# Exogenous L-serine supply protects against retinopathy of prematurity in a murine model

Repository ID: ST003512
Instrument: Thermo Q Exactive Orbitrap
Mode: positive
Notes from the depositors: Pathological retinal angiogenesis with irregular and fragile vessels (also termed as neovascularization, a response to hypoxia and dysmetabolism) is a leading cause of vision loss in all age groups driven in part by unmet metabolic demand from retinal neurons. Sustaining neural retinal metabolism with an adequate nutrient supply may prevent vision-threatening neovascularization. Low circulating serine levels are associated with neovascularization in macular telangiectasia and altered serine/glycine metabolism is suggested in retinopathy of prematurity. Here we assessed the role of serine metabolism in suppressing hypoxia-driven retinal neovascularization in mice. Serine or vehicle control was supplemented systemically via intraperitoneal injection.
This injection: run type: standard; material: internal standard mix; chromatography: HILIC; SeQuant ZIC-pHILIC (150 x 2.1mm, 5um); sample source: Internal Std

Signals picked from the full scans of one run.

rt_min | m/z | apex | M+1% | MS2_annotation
2.95 | 191.996 | 1.4e5 | - |
2.95 | 261.977 | 1.3e5 | - |
2.95 | 340.957 | 1.2e5 | - |
2.95 | 221.116 | 1.2e5 | - |
2.95 | 404.218 | 1.2e5 | - |
2.95 | 584.933 | 1.2e5 | - |
2.95 | 432.250 | 1.1e5 | 22 |
2.95 | 218.955 | 1.1e5 | - |
2.95 | 298.930 | 1.0e5 | - |
2.95 | 120.992 | 9.1e4 | - |
2.95 | 331.129 | 8.8e4 | - |
2.95 | 112.076 | 7.6e4 | - |
2.95 | 151.096 | 7.5e4 | - |
2.95 | 79.042 | 7.5e4 | - |
2.95 | 299.061 | 7.4e4 | - |
2.95 | 310.975 | 6.9e4 | - |
2.95 | 129.050 | 6.9e4 | - |
2.95 | 307.247 | 6.9e4 | - |
2.95 | 245.077 | 6.8e4 | - |
2.95 | 69.070 | 6.6e4 | - |
2.95 | 161.024 | 6.0e4 | - |
2.98 | 88.022 | 3.5e7 | 4 |
2.98 | 302.916 | 9.8e6 | 5 |
2.98 | 119.993 | 8.4e6 | 2 |
2.98 | 240.995 | 8.1e6 | 5 |
2.98 | 195.937 | 2.4e6 | 3 |
2.98 | 138.004 | 1.6e6 | - |
2.98 | 306.910 | 6.6e5 | 5 |
2.98 | 89.021 | 2.3e5 | - |
2.98 | 151.965 | 1.8e5 | - |
2.98 | 241.994 | 1.7e5 | - |
2.98 | 542.904 | 1.6e5 | - |
2.98 | 158.153 | 1.5e5 | - |
2.98 | 172.169 | 1.3e5 | - |
2.98 | 72.999 | 1.2e5 | - |
2.98 | 140.000 | 1.1e5 | - |
2.98 | 236.112 | 1.1e5 | - |
2.98 | 89.019 | 9.8e4 | - |
2.98 | 71.991 | 9.7e4 | - |
2.98 | 148.991 | 9.0e4 | - |
2.98 | 171.137 | 8.7e4 | - |
2.98 | 244.986 | 8.5e4 | - |
2.98 | 271.981 | 7.2e4 | - |
2.98 | 305.913 | 7.1e4 | - |
2.98 | 95.086 | 6.9e4 | - |
2.98 | 106.032 | 6.1e4 | - |
2.98 | 309.168 | 6.1e4 | - |
2.98 | 297.922 | 6.0e4 | - |
3.01 | 235.180 | 5.9e5 | 14 |
3.01 | 228.195 | 4.1e5 | 14 |
3.01 | 279.092 | 2.8e5 | 16 |
3.01 | 239.127 | 1.9e5 | 14 |
3.01 | 239.030 | 1.7e5 | - |
3.01 | 303.915 | 1.3e5 | - |
3.01 | 277.179 | 1.3e5 | - |
3.01 | 165.054 | 1.0e5 | - |
3.01 | 500.378 | 9.7e4 | - |
3.01 | 159.065 | 9.1e4 | - |
3.01 | 544.901 | 9.0e4 | - |
3.01 | 187.126 | 8.7e4 | - |
3.01 | 276.143 | 8.7e4 | - |
3.01 | 163.075 | 7.7e4 | - |
3.01 | 91.055 | 7.6e4 | - |
3.01 | 191.146 | 7.6e4 | - |
3.01 | 203.106 | 6.5e4 | - |
3.01 | 303.012 | 6.1e4 | - |
3.01 | 285.997 | 6.0e4 | - |
3.03 | 442.336 | 1.9e5 | 24 |
3.03 | 311.184 | 1.5e5 | 23 |
3.03 | 161.095 | 9.1e4 | - |
3.03 | 253.106 | 6.1e4 | - |
3.05 | 167.993 | 4.8e5 | 6 |
3.05 | 177.130 | 2.4e5 | - |
3.05 | 270.944 | 1.3e5 | - |
3.07 | 238.098 | 2.9e5 | 13 |
3.07 | 367.268 | 1.5e5 | 18 |
3.09 | 172.115 | 5.9e5 | - |
3.09 | 174.131 | 5.4e5 | 7 |
3.09 | 149.059 | 2.1e5 | - |
3.09 | 384.294 | 1.8e5 | 17 |
3.09 | 217.106 | 1.1e5 | - |
3.09 | 118.065 | 9.4e4 | - |
3.09 | 116.053 | 8.7e4 | - |
3.09 | 356.046 | 7.8e4 | - |
3.12 | 96.081 | 3.0e5 | 5 |
3.12 | 277.078 | 1.9e5 | 11 |
3.12 | 140.143 | 1.9e5 | 9 |
3.12 | 341.040 | 1.5e5 | - |
3.12 | 181.064 | 1.1e5 | - |
3.14 | 98.072 | 1.2e6 | - |
3.14 | 139.135 | 9.0e5 | 7 |
3.14 | 101.071 | 6.8e5 | - |
3.14 | 112.087 | 3.9e5 | - |
3.14 | 73.077 | 3.5e5 | - |
3.14 | 140.081 | 2.9e5 | - |
3.14 | 102.066 | 2.8e5 | - |
3.14 | 87.056 | 2.8e5 | - |
3.14 | 75.056 | 2.7e5 | - |
3.14 | 110.071 | 2.7e5 | - |
3.14 | 97.076 | 2.5e5 | - |
3.14 | 84.056 | 2.2e5 | - |
3.14 | 114.066 | 2.0e5 | - |
3.14 | 113.071 | 1.8e5 | - |
3.14 | 137.082 | 1.8e5 | - |
3.14 | 122.071 | 1.7e5 | - |
3.14 | 89.071 | 1.6e5 | - |
3.14 | 128.082 | 1.6e5 | - |
3.14 | 126.066 | 1.3e5 | - |
3.14 | 85.076 | 1.3e5 | - |
3.14 | 100.051 | 1.1e5 | - |
3.14 | 115.087 | 1.0e5 | - |
3.14 | 154.097 | 9.0e4 | - |
3.14 | 85.040 | 8.5e4 | - |
3.14 | 89.035 | 7.3e4 | - |
3.14 | 138.066 | 6.7e4 | - |
3.16 | 309.226 | 5.8e5 | 14 |
3.16 | 171.149 | 5.3e5 | 7 |
3.16 | 207.158 | 2.9e5 | - |
3.16 | 163.132 | 1.3e5 | - |
3.16 | 172.096 | 9.8e4 | - |
3.16 | 201.105 | 6.6e4 | - |
3.18 | 234.133 | 2.8e5 | 9 |
3.18 | 201.101 | 1.5e5 | 11 |
3.20 | 231.950 | 6.4e4 | - |
3.23 | 103.955 | 2.1e5 | - |
3.23 | 109.101 | 1.0e5 | 7 |
3.23 | 172.133 | 9.9e4 | - |
3.25 | 251.184 | 8.5e5 | 10 |
3.29 | 183.101 | 1.9e5 | 8 |
3.31 | 207.123 | 1.2e5 | - |
3.34 | 73.065 | 2.9e5 | - |
3.34 | 149.117 | 1.0e5 | - |
3.34 | 105.953 | 8.1e4 | - |
3.34 | 185.128 | 7.6e4 | - |
3.36 | 215.978 | 1.4e5 | 8 |
3.38 | 88.022 | 9.0e5 | - |
3.38 | 226.179 | 7.9e5 | 12 |
3.38 | 128.053 | 6.7e5 | - |
3.38 | 193.143 | 6.4e5 | 7 |
3.38 | 244.190 | 3.5e5 | 13 |
3.38 | 177.054 | 2.1e5 | - |
3.38 | 376.258 | 1.8e5 | 19 |
3.38 | 119.994 | 1.5e5 | - |
3.38 | 117.091 | 1.1e5 | - |
3.38 | 160.024 | 8.3e4 | - |
3.38 | 147.010 | 8.1e4 | - |
3.38 | 291.070 | 8.0e4 | - |
3.38 | 323.205 | 7.1e4 | - |
3.40 | 149.023 | 9.8e5 | 7 |
3.40 | 189.057 | 6.9e5 | 6 |
3.40 | 393.284 | 1.9e5 | 18 |
3.40 | 188.037 | 1.4e5 | - |
3.40 | 240.994 | 9.9e4 | - |
3.40 | 167.106 | 8.1e4 | - |
3.40 | 349.073 | 7.3e4 | - |
3.40 | 281.026 | 6.6e4 | - |
3.40 | 223.096 | 6.2e4 | - |
3.42 | 229.049 | 2.9e5 | 6 |
3.44 | 144.982 | 6.3e6 | 4 |
3.44 | 233.914 | 1.1e6 | 4 |
3.44 | 111.092 | 3.0e5 | 6 |
3.44 | 237.910 | 1.8e5 | 6 |
3.47 | 103.955 | 2.3e5 | - |
3.47 | 266.104 | 9.2e4 | - |
3.47 | 146.081 | 7.9e4 | - |
3.47 | 130.966 | 6.4e4 | - |
3.49 | 190.107 | 1.9e5 | 8 |
3.49 | 281.047 | 6.4e4 | - |
3.51 | 130.086 | 1.6e5 | 6 |
3.56 | 98.071 | 8.1e5 | - |
3.56 | 101.071 | 4.4e5 | - |
3.56 | 73.076 | 2.4e5 | - |
3.56 | 75.056 | 2.0e5 | - |
3.56 | 102.066 | 2.0e5 | - |
3.56 | 140.081 | 1.9e5 | - |
3.56 | 112.087 | 1.9e5 | - |
3.56 | 87.056 | 1.7e5 | - |
3.56 | 84.056 | 1.7e5 | - |
3.56 | 110.071 | 1.6e5 | - |
3.56 | 114.066 | 1.4e5 | - |
3.56 | 113.071 | 1.2e5 | - |
3.56 | 89.071 | 1.2e5 | - |
3.56 | 100.051 | 8.9e4 | - |
3.56 | 137.082 | 8.6e4 | - |
3.56 | 126.066 | 8.5e4 | - |
3.56 | 128.082 | 8.3e4 | - |
3.56 | 116.082 | 7.9e4 | - |
3.56 | 103.087 | 7.6e4 | - |
3.56 | 89.035 | 7.1e4 | - |
3.58 | 332.963 | 7.5e4 | - |
3.58 | 271.944 | 6.0e4 | - |
3.62 | 167.993 | 4.6e6 | 7 | 2-Mercaptobenzothiazole, C7H5NS2 [M+H]+
3.62 | 156.138 | 4.5e5 | 7 |
3.64 | 270.941 | 6.7e5 | - |
3.64 | 272.939 | 2.8e5 | 9 |
3.64 | 396.900 | 2.2e5 | 11 |
3.71 | 192.122 | 6.7e5 | 6 |
3.71 | 136.021 | 3.0e5 | 6 |
3.71 | 132.102 | 1.1e5 | 6 |
3.75 | 114.091 | 1.1e6 | 5 |
